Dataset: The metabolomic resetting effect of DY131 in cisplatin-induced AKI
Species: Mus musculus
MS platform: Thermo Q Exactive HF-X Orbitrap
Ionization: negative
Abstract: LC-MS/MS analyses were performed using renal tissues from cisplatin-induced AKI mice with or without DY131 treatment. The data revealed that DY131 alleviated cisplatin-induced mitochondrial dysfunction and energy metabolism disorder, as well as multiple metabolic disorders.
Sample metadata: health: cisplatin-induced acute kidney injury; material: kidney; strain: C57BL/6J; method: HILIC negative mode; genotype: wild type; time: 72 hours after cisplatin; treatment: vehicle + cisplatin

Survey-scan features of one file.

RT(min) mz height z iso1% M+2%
0.38 210.994 4.0e6 - - -
0.41 226.874 2.5e6 - - -
0.41 228.871 2.2e6 - - -
0.41 204.981 1.8e6 - - -
0.42 187.006 7.5e8 1 7 5
0.42 172.990 2.5e8 1 7 4
0.42 107.049 3.0e7 1 8 -
0.42 93.033 1.3e7 - - -
0.42 194.942 1.6e6 - - -
0.44 465.302 8.0e7 1 32 -
0.44 293.178 2.9e6 - - -
0.44 206.996 6.1e5 - - -
0.45 233.012 4.8e6 - - -
0.45 239.996 3.7e6 - - -
0.45 119.034 9.3e5 - - -
0.47 325.183 1.5e7 1 18 -
0.47 339.199 1.1e7 - - -
0.48 212.001 1.1e9 1 9 4
0.48 311.168 1.4e7 1 18 -
0.48 79.956 5.0e6 - - -
0.48 297.152 4.9e6 - - -
0.48 132.044 3.5e6 - - -
0.48 80.964 2.2e6 - - -
0.48 291.959 1.9e6 - - -
0.50 217.016 6.3e7 1 8 3
0.50 137.060 1.5e6 - - -
0.51 203.001 3.5e6 - - -
0.51 114.935 1.1e6 - - -
0.53 116.906 6.1e7 1 1 96
0.53 120.900 2.1e7 - - -
0.53 192.980 3.2e6 - - -
0.53 677.536 8.9e5 - - -
0.53 247.028 8.1e5 - - -
0.53 762.507 4.2e5 1 74 -
0.54 135.970 2.3e6 - - -
0.54 300.987 1.3e6 - - -
0.54 196.975 6.1e5 - - -
0.54 96.959 4.9e5 - - -
0.54 134.046 4.9e5 - - -
0.57 119.975 4.4e6 - - -
0.57 149.470 5.0e5 - - -
0.57 285.221 4.1e5 - - -
0.59 239.996 3.2e6 - - -
0.59 432.277 3.1e6 - - -
0.60 110.975 4.3e7 - - -
0.60 153.981 4.5e6 - - -
0.60 227.996 3.0e6 - - -
0.60 206.971 2.0e6 - - -
0.60 95.951 4.1e5 - - -
0.60 105.018 4.0e5 - - -
0.60 80.964 3.7e5 - - -
0.62 865.501 3.1e7 1 56 21
0.62 817.502 2.8e7 1 54 -
0.62 819.516 2.1e7 1 44 19
0.62 793.500 7.8e6 1 49 -
0.62 388.251 6.0e6 - - -
0.62 841.500 5.3e6 1 54 -
0.62 362.236 3.5e6 - - -
0.62 791.487 2.5e6 - - -
0.62 222.933 2.1e6 - - -
0.62 224.930 2.0e6 - - -
0.62 360.221 1.8e6 - - -
0.62 174.022 1.6e6 - - -
0.62 182.045 1.5e6 - - -
0.62 344.153 1.2e6 - - -
0.62 198.888 6.9e5 - - -
0.63 281.248 1.7e8 1 20 -
0.63 279.232 1.6e8 1 21 -
0.63 255.232 1.4e8 1 17 1
0.63 303.232 5.6e7 1 22 -
0.63 327.232 5.3e7 1 22 -
0.63 283.264 4.1e7 1 18 -
0.63 253.216 3.2e7 1 18 -
0.63 747.516 2.7e7 1 48 12
0.63 769.500 2.3e7 - - -
0.63 771.515 2.3e7 - - -
0.63 773.532 1.3e7 1 40 -
0.63 249.007 1.0e7 - - -
0.63 251.201 8.1e6 - - -
0.63 301.217 8.1e6 1 21 -
0.63 329.248 7.2e6 - - -
0.63 227.201 6.8e6 - - -
0.63 305.248 6.7e6 - - -
0.63 745.500 6.6e6 1 41 -
0.63 309.280 6.5e6 - - -
0.63 277.216 5.8e6 1 22 -
0.63 307.263 5.4e6 - - -
0.63 331.263 4.6e6 - - -
0.63 795.514 4.6e6 - - -
0.63 225.185 2.8e6 - - -
0.63 199.169 2.0e6 - - -
0.63 223.170 1.5e6 - - -
0.63 267.233 1.2e6 - - -
0.63 269.248 1.2e6 - - -
0.63 445.167 1.0e6 - - -
0.63 447.164 9.8e5 - - -
0.63 337.311 8.9e5 - - -
0.63 241.217 8.5e5 - - -
0.63 197.154 8.1e5 - - -
0.63 365.341 7.8e5 - - -
0.63 373.295 7.4e5 - - -
0.63 443.152 7.3e5 - - -
0.63 339.326 3.9e5 - - -
0.65 254.981 2.6e8 - - -
0.65 175.024 1.5e7 - - -
0.65 87.007 9.2e5 - - -
0.66 256.977 1.1e7 - - -
0.66 850.596 2.4e6 - - -
0.66 868.605 7.8e5 1 61 -
0.66 171.138 6.5e5 - - -
0.66 892.602 4.0e5 - - -
0.66 159.029 3.4e5 - - -
0.68 864.574 2.7e6 - - -
0.68 840.576 1.6e6 1 48 -
0.68 842.589 8.1e5 1 47 -
0.68 789.526 5.2e5 - - -
0.68 765.526 5.0e5 - - -
0.68 763.508 3.3e5 - - -
0.69 844.603 4.4e5 - - -
0.69 141.016 4.0e5 - - -
0.71 310.282 4.8e5 - - -
0.71 141.964 3.1e5 - - -
0.72 330.251 6.6e5 - - -
0.72 114.935 5.0e5 - - -
0.74 263.023 9.6e6 1 9 5
0.74 865.502 2.0e6 1 55 20
0.74 483.116 4.6e5 - - -
0.74 377.236 3.2e5 - - -
0.75 399.274 6.0e5 - - -
0.75 121.028 4.6e5 - - -
0.75 397.258 4.5e5 - - -
0.75 375.220 3.4e5 - - -
0.77 255.232 8.7e7 1 17 1
0.77 253.217 2.0e7 1 18 -
0.77 277.216 3.5e6 - - -
0.77 817.500 2.7e6 1 57 -
0.77 819.517 1.7e6 1 50 -
0.77 793.500 8.8e5 1 37 -
0.77 795.514 4.8e5 - - -
0.77 373.259 4.2e5 - - -
0.77 325.183 3.7e5 - - -
0.78 251.201 7.5e6 - - -
0.78 242.012 2.2e6 1 9 -
0.78 95.951 2.0e6 - - -
0.78 241.216 1.2e6 - - -
0.78 226.986 9.0e5 - - -
0.78 116.927 4.0e5 - - -
0.78 351.220 3.7e5 - - -
0.80 227.201 1.5e7 1 15 -
0.80 225.185 4.8e6 - - -
0.80 769.500 4.0e6 1 49 -
0.80 771.515 3.9e6 1 44 -
0.80 223.169 3.3e6 - - -
0.80 135.944 3.0e6 - - -
0.80 249.185 1.4e6 - - -
0.80 137.939 1.3e6 - - -
0.80 140.975 9.9e5 - - -
0.80 233.939 6.8e5 - - -
0.80 220.987 6.1e5 - - -
0.80 745.500 4.8e5 - - -
0.80 235.936 4.8e5 - - -
0.80 311.169 4.3e5 - - -
0.81 199.169 6.5e6 1 11 -
0.81 777.502 1.0e6 - - -
0.81 148.039 5.3e5 - - -
0.81 476.278 4.2e5 - - -
0.83 197.154 1.8e6 - - -
0.83 127.998 7.6e5 - - -
0.83 126.935 5.1e5 - - -
0.84 177.039 3.2e6 1 6 -
0.84 129.055 1.1e6 - - -
0.86 171.138 2.3e6 1 10 -
0.89 112.003 4.6e5 - - -
0.89 351.963 3.6e5 - - -
0.90 157.122 1.8e6 - - -
0.90 265.056 3.9e5 - - -
0.92 114.018 4.8e6 - - -
0.92 205.034 2.1e6 1 8 -
0.92 144.029 3.2e5 - - -
0.95 293.063 3.2e6 1 12 9
0.95 106.040 2.1e6 1 6 -
0.95 155.000 1.3e6 - - -
0.95 158.201 4.6e5 1 10 -
0.95 114.935 3.9e5 - - -
0.95 211.047 3.6e5 - - -
0.95 101.023 3.5e5 - - -
0.96 143.107 2.2e6 - - -
0.96 391.225 4.4e5 - - -
0.98 140.985 2.2e6 - - -
0.98 358.241 4.1e5 - - -
0.99 80.916 2.2e7 - - -
0.99 78.918 1.7e7 - - -
0.99 129.055 2.5e6 1 6 -
1.01 241.072 3.1e6 - - -
1.01 297.243 7.4e5 - - -
1.01 293.175 6.3e5 1 20 -
1.01 279.048 4.4e5 - - -
1.01 483.115 4.4e5 1 19 -
1.01 627.500 3.6e5 - - -
1.01 783.517 3.3e5 1 48 -
